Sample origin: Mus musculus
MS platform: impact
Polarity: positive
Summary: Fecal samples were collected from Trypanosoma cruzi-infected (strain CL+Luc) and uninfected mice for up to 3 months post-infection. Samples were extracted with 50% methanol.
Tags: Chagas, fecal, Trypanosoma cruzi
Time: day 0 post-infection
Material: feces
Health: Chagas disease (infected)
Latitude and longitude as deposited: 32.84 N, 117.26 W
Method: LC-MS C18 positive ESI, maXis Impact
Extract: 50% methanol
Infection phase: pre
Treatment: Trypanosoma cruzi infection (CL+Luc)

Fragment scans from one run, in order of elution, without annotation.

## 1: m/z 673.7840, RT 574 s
MZ	rel. int.
87.0503	4
117.0969	11
133.0913	5
175.1370	11
233.1797	7
313.2025	5
331.2050	4
349.1870	6
360.2179	4
371.2422	5
380.2448	4
389.2498	13
409.2695	5
418.2603	6
445.2803	4
447.2899	13
448.2958	4
476.3031	4
505.3332	10
506.3425	5
523.3098	4
525.3505	4
534.3453	5
563.3754	9
581.3496	4
621.4188	9
639.3917	4
673.7841	100

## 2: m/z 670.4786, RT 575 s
MZ	rel. int.
87.0514	13
99.0865	16
117.0968	42
133.0914	12
157.1276	17
175.1373	37
186.1284	13
331.2110	14
349.1885	16
380.2458	12
389.2545	28
407.2273	15
409.2701	14
418.2589	13
438.2890	12
447.2933	39
467.3138	12
476.2937	13
505.3314	36
563.3718	22
581.3510	14
621.4158	25
639.3973	20
644.4313	13
667.4091	19
668.1034	91
668.4402	100
668.7745	65

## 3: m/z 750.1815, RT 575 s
MZ	rel. int.
87.0505	24
89.0661	31
99.0869	65
101.1028	18
108.0922	47
115.0818	72
117.0962	100
133.0912	32
137.1116	21
157.1271	51
166.1333	17
175.1376	95
177.1187	28
233.1790	68
389.2501	23
447.2917	29
463.2907	17
477.2947	19
505.3297	31
563.3776	27
621.4160	29
679.4586	25
723.4885	16
737.5029	25
746.4915	68
746.8227	82
747.1597	76
747.4868	44

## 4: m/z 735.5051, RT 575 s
MZ	rel. int.
87.0510	28
89.0663	26
99.0876	47
115.0805	48
117.0974	75
133.0919	48
157.1272	28
175.1370	63
177.1169	57
233.1786	33
447.2905	23
505.3176	24
535.3508	23
609.3889	22
623.3990	24
639.4008	21
681.4434	25
695.4561	23
709.4717	20
711.4543	30
731.8092	28
732.1512	83
732.4860	100
732.7368	29
732.8080	53
732.9919	33
733.1537	28
733.4941	28

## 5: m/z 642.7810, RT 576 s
MZ	rel. int.
99.0877	29
115.0812	20
117.0973	79
133.0915	36
151.0913	19
157.1284	43
175.1380	48
233.1800	26
313.2027	29
389.2545	55
403.2540	26
405.2509	24
435.2596	31
447.2968	60
461.2920	20
505.3404	40
551.3457	23
563.3832	27
607.4003	21
609.3837	28
621.4203	29
639.1688	25
639.4246	100
639.6689	37
639.7635	64
640.0961	50
640.4132	82
640.9137	43

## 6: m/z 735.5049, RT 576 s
MZ	rel. int.
87.0525	26
89.0667	39
99.0875	49
115.0817	32
117.0973	91
133.0913	60
157.1271	49
175.1382	50
177.1194	30
233.1803	38
419.2639	22
447.2889	28
463.2904	21
477.3018	22
505.3354	29
593.3884	23
637.4111	25
697.4391	21
725.4624	24
731.8147	42
732.1501	70
732.4911	100
732.7465	43
732.8184	37
732.9940	33
733.1567	25
733.2501	30
733.4816	27

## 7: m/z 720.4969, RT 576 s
MZ	rel. int.
87.0511	57
89.0663	20
99.0872	22
115.0814	31
117.0971	68
133.0913	39
157.1285	29
175.1393	36
177.1176	29
191.1330	17
233.1793	24
389.2510	22
396.2463	18
405.2501	17
417.2643	17
419.2629	17
432.2692	16
447.2913	21
563.3707	21
565.3553	15
623.3992	16
651.4290	17
653.4102	19
709.4728	20
717.4766	100
717.8114	84
718.1420	61
718.4808	26

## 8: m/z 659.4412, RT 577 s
MZ	rel. int.
87.0509	6
99.0877	5
115.0821	6
117.0989	14
133.0921	11
157.1284	11
175.1388	10
177.1187	5
186.1286	5
305.1589	7
313.2024	7
331.2132	6
371.2418	6
380.2431	5
389.2520	18
425.2663	6
447.2939	20
448.3025	7
454.2889	9
483.3056	7
505.3354	13
563.3793	10
595.3747	5
621.4218	12
622.4268	5
653.4114	6
657.4312	5
659.4420	100

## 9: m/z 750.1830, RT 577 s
MZ	rel. int.
87.0506	27
99.0873	36
108.0926	17
115.0828	31
117.0984	75
133.0903	21
137.1135	13
157.1087	13
157.1288	39
166.0960	16
175.1388	61
177.1192	20
188.1089	14
233.1800	37
291.2208	18
389.2505	26
447.2943	38
505.3369	32
563.3770	39
621.4210	28
665.4479	13
679.4575	39
697.4514	12
737.4996	20
746.4905	87
746.8247	100
747.1547	75
747.4927	34

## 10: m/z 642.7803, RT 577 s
MZ	rel. int.
81.0385	29
87.0501	27
115.0809	43
117.0971	100
133.0909	48
157.1257	31
175.1371	72
186.1288	27
313.2063	38
374.2318	36
377.2184	44
389.2550	85
432.2721	32
447.2934	91
461.2956	31
493.2965	29
505.3404	43
548.3568	35
549.3589	27
563.3806	50
607.4094	27
609.3870	31
621.4180	50
639.4225	82
639.6692	36
639.7606	49
640.4084	63
640.9123	33

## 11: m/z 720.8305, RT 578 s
MZ	rel. int.
87.0509	51
99.0875	44
115.0820	43
117.0975	100
133.0916	43
157.1282	43
175.1380	80
177.1180	45
233.1807	28
389.2551	27
396.2445	25
410.2578	27
447.2926	36
468.2993	24
490.3127	23
505.3342	27
535.3514	28
563.3770	41
595.3696	24
637.4152	24
651.4329	23
679.4583	24
711.4567	25
717.1400	37
717.4743	83
717.8099	89
718.1422	49
718.4830	28

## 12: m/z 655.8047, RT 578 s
MZ	rel. int.
89.0682	8
117.0971	25
133.0926	9
175.1395	25
186.1294	8
233.1788	9
313.2022	11
331.2141	9
363.2019	11
389.2556	26
390.2500	8
396.2461	10
409.2688	8
425.2659	8
429.2843	9
447.2928	19
454.2893	9
505.3351	18
537.3194	8
563.3777	24
595.3627	8
621.4180	14
629.7537	9
652.4476	13
652.6935	8
653.4313	87
653.7662	100
654.0983	70

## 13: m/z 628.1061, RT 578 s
MZ	rel. int.
87.0512	35
99.0875	54
117.0968	98
133.0914	39
175.1373	100
177.1187	37
233.1782	49
389.2521	74
391.2337	52
438.2872	43
439.2860	43
447.2964	90
448.3030	40
468.2997	49
505.3327	56
507.3181	49
549.3685	33
563.3756	49
621.4258	74
623.4000	47
624.7512	63
625.0817	80
625.4172	74
626.4279	99

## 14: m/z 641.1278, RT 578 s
MZ	rel. int.
87.0505	24
99.0877	17
117.0959	39
133.0913	29
157.1285	24
175.1388	30
186.1287	24
233.1795	22
313.2022	29
331.2117	18
371.2427	18
377.2189	18
389.2538	59
432.2705	17
438.2939	17
447.2965	59
490.3098	29
505.3361	38
519.3361	18
563.3737	40
577.3779	17
609.3847	30
621.4205	31
638.7509	78
638.9178	35
639.0906	85
639.1685	49
639.4207	100

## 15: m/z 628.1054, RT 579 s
MZ	rel. int.
115.0824	42
117.0969	100
157.1266	31
175.1375	63
233.1777	35
313.2009	28
351.2248	27
381.2383	31
389.2519	81
391.2348	30
409.2720	28
410.2688	36
445.2817	28
447.2963	88
448.3000	28
449.2734	40
505.3369	64
506.3408	33
526.3428	35
563.3792	65
564.3810	39
565.3549	35
621.4203	65
623.4018	48
624.7455	37
625.0862	61
625.4053	29
626.4232	65

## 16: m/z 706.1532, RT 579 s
MZ	rel. int.
87.0516	41
89.0668	34
99.0873	34
117.0972	78
133.0924	62
157.1268	56
175.1372	88
177.1199	34
233.1818	32
347.2045	28
389.2549	34
393.2110	28
405.2471	26
419.2674	27
439.2799	35
447.2932	29
463.2876	28
477.3016	26
505.3315	34
579.3687	26
621.4202	28
651.4337	27
667.4268	29
702.4653	29
702.8047	90
703.1360	100
703.4655	57
703.7972	26

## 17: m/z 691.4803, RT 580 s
MZ	rel. int.
87.0515	16
99.0885	10
115.0819	16
117.0974	30
133.0924	13
157.1287	21
175.1383	23
177.1178	12
197.1202	11
447.2931	13
449.2747	10
463.2974	15
505.3311	13
533.3508	11
563.3754	12
565.3571	12
579.3698	10
621.4200	14
623.3996	14
667.4187	11
679.4627	10
681.4459	11
688.1251	70
688.4612	100
688.7983	44
689.1162	14
689.4523	27
691.4776	34

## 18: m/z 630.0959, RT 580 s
MZ	rel. int.
117.0972	9
157.1273	7
175.1384	7
331.2126	7
371.2444	5
380.2476	5
389.2503	22
391.2337	9
409.2682	6
410.2583	6
439.2818	11
439.7771	6
447.2940	17
468.3042	6
497.3260	7
503.3165	5
505.3359	15
507.3161	7
526.3513	8
563.3787	14
564.3820	5
621.4176	13
623.3983	10
626.6747	7
627.9164	16
628.1597	18
628.4085	16
630.0910	100

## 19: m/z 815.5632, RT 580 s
MZ	rel. int.
115.0826	3
117.0976	9
157.1105	4
157.1278	4
175.1377	7
186.1299	5
215.1494	3
233.1785	5
331.2121	3
389.2531	7
447.2936	8
505.3379	7
563.3784	6
564.3799	3
621.4178	6
622.4239	3
679.4587	5
680.4691	3
737.5004	6
764.1990	3
764.5273	4
795.5405	4
796.5462	3
812.8929	29
813.2280	43
813.5619	31
813.8978	17
815.5620	100

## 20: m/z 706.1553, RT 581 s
MZ	rel. int.
87.0520	30
89.0665	32
99.0867	31
108.0921	26
115.0817	41
117.0969	100
133.0915	53
157.1279	35
166.0952	22
175.1377	70
233.1787	35
349.1879	21
371.2395	26
389.2509	37
432.2760	21
447.2911	42
477.3030	22
505.3302	32
535.3497	21
563.3671	24
621.4165	35
625.3753	22
651.4323	27
679.4662	36
702.4584	29
702.8005	84
703.1298	76
703.4683	43

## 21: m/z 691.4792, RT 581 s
MZ	rel. int.
87.0500	21
99.0865	28
115.0805	28
117.0965	57
133.0919	32
157.1291	37
175.1377	61
177.1191	19
233.1794	19
389.2537	25
405.2502	19
446.2840	18
447.2891	27
449.2769	18
463.2894	17
477.3052	18
505.3363	50
521.3330	21
563.3741	29
593.3871	21
637.4237	22
675.6868	21
688.1246	53
688.4576	100
688.7898	59
689.1295	22
689.4490	31
691.4769	46

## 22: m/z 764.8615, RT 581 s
MZ	rel. int.
99.0866	8
117.0973	17
157.1272	9
175.1370	13
186.1294	9
233.1800	9
380.2505	13
389.2535	15
409.2706	19
409.7726	9
438.2911	23
438.7928	12
447.2947	16
467.3130	23
467.8143	9
496.3315	27
496.8343	11
505.3361	15
525.3545	20
525.8569	10
554.3740	14
563.3774	13
583.3958	11
621.4172	16
679.4593	18
737.5042	17
761.1652	7
764.8639	100

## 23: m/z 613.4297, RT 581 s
MZ	rel. int.
115.0817	32
117.0965	59
157.1284	38
175.1370	57
313.2033	28
388.2442	28
389.2527	94
390.2554	27
405.2534	35
417.2613	35
447.2966	100
448.2982	28
463.2924	56
504.3270	28
505.3325	87
521.3304	40
563.3774	54
579.3692	32
610.0750	27
610.4120	51
611.3900	92
611.8991	64

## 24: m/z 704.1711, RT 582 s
MZ	rel. int.
87.0522	17
89.0659	13
99.0878	25
115.0812	22
117.0972	60
133.0928	16
157.1280	23
175.1382	39
177.1175	18
233.1810	21
331.2077	14
382.2289	12
389.2544	25
393.2107	16
410.2583	12
447.2959	24
469.2885	16
505.3336	20
509.2971	12
563.3785	26
567.3417	14
621.4150	23
678.4545	15
678.8010	14
679.4496	13
683.4171	17
702.1294	78
702.4647	100

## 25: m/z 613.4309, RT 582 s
MZ	rel. int.
89.0681	27
99.0884	42
117.0977	48
133.0917	35
157.1252	23
175.1371	34
186.1313	31
233.1788	31
331.2142	27
359.2282	24
371.2405	34
389.2539	75
390.2543	28
405.2470	42
446.2860	42
447.2975	100
463.2935	52
467.3090	24
475.3083	35
504.3307	28
505.3343	64
521.3317	31
563.3779	59
564.3835	30
579.3666	32
610.0799	24
611.3922	82
611.8925	50

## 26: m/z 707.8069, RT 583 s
MZ	rel. int.
87.0491	3
99.0872	5
115.0815	5
117.0967	15
133.0905	5
157.1276	7
175.1373	8
177.1199	3
233.1803	5
389.2545	8
393.2118	3
411.2519	4
429.2863	3
440.2706	4
447.2956	10
448.2939	3
469.2964	5
498.3075	6
505.3354	10
556.3538	3
563.3790	7
564.3756	4
621.4191	8
625.3743	3
665.4402	4
679.4640	6
683.4175	6
707.8063	100

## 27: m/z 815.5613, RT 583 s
MZ	rel. int.
99.0871	4
117.0966	7
157.1099	4
157.1269	4
175.1388	5
186.1292	4
215.1504	2
233.1799	4
313.2010	2
331.2121	3
389.2530	7
447.2944	9
505.3358	9
563.3757	7
564.3800	2
621.4211	6
622.4219	2
679.4600	6
737.5013	5
738.5040	3
764.1932	2
764.5327	3
795.5426	4
812.8925	21
813.2274	30
813.5620	21
813.8952	11
815.5621	100

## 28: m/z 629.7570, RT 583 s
MZ	rel. int.
117.0973	6
133.0913	4
157.1102	3
175.1389	5
177.1202	3
233.1783	4
331.2119	4
380.2534	4
389.2542	11
391.2316	6
410.2563	5
447.2946	12
448.3003	4
449.2716	3
468.3003	4
468.8149	5
497.3217	5
505.3363	10
507.3202	4
563.3759	7
621.4165	3
623.3964	6
626.4247	5
626.6771	9
626.9246	6
627.9109	4
628.1620	6
629.7565	100

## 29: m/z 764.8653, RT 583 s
MZ	rel. int.
115.0813	9
117.0974	20
175.1380	14
186.1293	10
233.1794	10
313.2014	9
351.2291	9
380.2489	13
389.2543	11
409.2697	21
438.2905	23
438.7950	11
447.2946	17
467.3122	27
467.8143	12
496.3330	22
496.8340	10
505.3361	14
525.3553	20
525.8552	9
554.3761	13
554.8756	9
563.3781	15
583.3950	9
621.4195	15
679.4611	16
737.5052	19
764.8642	100

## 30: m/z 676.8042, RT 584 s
MZ	rel. int.
87.0513	21
89.0687	17
99.0858	17
115.0806	22
117.0973	62
157.1281	24
175.1385	35
177.1176	20
233.1793	20
371.2423	16
389.2545	27
433.2780	17
447.2954	44
505.3332	25
512.3303	16
535.3404	16
563.3762	31
621.4186	24
623.3977	15
665.4445	15
673.4487	34
673.7852	39
673.9561	58
674.1227	38
674.2078	100
674.4550	93
674.7061	49
674.9603	20
